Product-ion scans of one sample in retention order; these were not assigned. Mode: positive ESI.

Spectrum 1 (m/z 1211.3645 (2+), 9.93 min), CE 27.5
833.590/100|832.580/249|807.570/226|806.569/530|774.516/85|773.514/335|748.503/198|747.494/567|650.525/147|649.519/708|
624.506/243|623.503/999|601.520/123|597.487/90

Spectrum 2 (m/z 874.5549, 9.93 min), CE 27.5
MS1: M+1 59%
806.573/176|789.181/36|747.497/311|623.503/999|601.525/145|491.250/41|466.088/37|313.276/42|226.959/36|187.984/34|
184.074/54|146.982/689|91.950/275|86.097/347

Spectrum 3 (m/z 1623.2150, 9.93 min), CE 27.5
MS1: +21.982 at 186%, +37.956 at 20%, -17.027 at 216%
950.869/33|649.520/54|628.973/32|623.505/40|334.900/27|288.221/21|267.333/24|191.659/21|186.078/42|185.078/130|
184.074/999|146.982/51|125.000/36

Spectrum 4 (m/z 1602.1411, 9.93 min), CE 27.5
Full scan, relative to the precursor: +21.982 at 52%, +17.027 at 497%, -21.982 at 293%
1450.269/102|1410.992/86|747.497/100|649.525/95|635.508/179|623.506/348|417.298/64|277.930/59|216.088/70|213.622/50|
184.074/999|146.982/310|131.896/42|125.000/54

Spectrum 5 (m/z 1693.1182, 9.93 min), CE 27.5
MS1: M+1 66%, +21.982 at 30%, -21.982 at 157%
1275.155/231|1030.223/187|806.575/236|798.867/192|747.492/237|649.517/273|624.523/218|623.504/999|458.693/154|383.362/152|
305.518/139|301.221/155|184.073/311|146.981/607

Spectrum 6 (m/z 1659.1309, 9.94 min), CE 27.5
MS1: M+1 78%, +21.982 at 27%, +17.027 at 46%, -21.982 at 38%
1337.162/157|913.304/146|748.507/188|623.508/285|438.469/131|437.735/119|279.285/113|226.648/92|184.074/999|178.677/91|
175.991/98|164.270/98|146.981/311

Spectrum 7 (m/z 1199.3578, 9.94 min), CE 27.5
806.572/25|747.493/35|727.462/43|687.439/50|686.442/999|685.438/758|649.518/30|624.506/53|623.504/97|536.437/35|
535.433/43|146.982/157|91.952/84|86.097/49

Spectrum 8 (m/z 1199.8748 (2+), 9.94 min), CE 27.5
833.589/30|808.582/41|807.573/56|806.568/46|748.501/41|728.477/36|687.445/826|686.441/999|685.438/445|649.521/38|
624.510/61|623.503/88|536.435/51|535.440/26

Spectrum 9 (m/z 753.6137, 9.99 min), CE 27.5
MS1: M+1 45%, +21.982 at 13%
184.074/999|86.097/36

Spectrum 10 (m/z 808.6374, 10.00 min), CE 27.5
184.074/999|86.097/50

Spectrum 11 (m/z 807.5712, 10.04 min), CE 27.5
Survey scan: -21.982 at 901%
748.499/39|624.506/207|623.505/33|602.526/48|185.078/31|184.074/999|147.986/21|146.982/359|86.097/158

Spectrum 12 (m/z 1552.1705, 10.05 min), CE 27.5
185.077/65|184.074/999|125.000/24

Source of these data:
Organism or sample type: Mus musculus
MS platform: Thermo Q Exactive Orbitrap
Study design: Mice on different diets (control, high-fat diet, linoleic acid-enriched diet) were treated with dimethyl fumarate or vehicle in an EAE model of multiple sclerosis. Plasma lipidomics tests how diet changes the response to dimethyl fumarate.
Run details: material: blood plasma; medium: linoleic acid-enriched diet; treatment: dimethyl fumarate; chromatography: Reversed phase; Thermo Acclaim C30 (150 x 2.1mm,3um); diet: LA
Dataset: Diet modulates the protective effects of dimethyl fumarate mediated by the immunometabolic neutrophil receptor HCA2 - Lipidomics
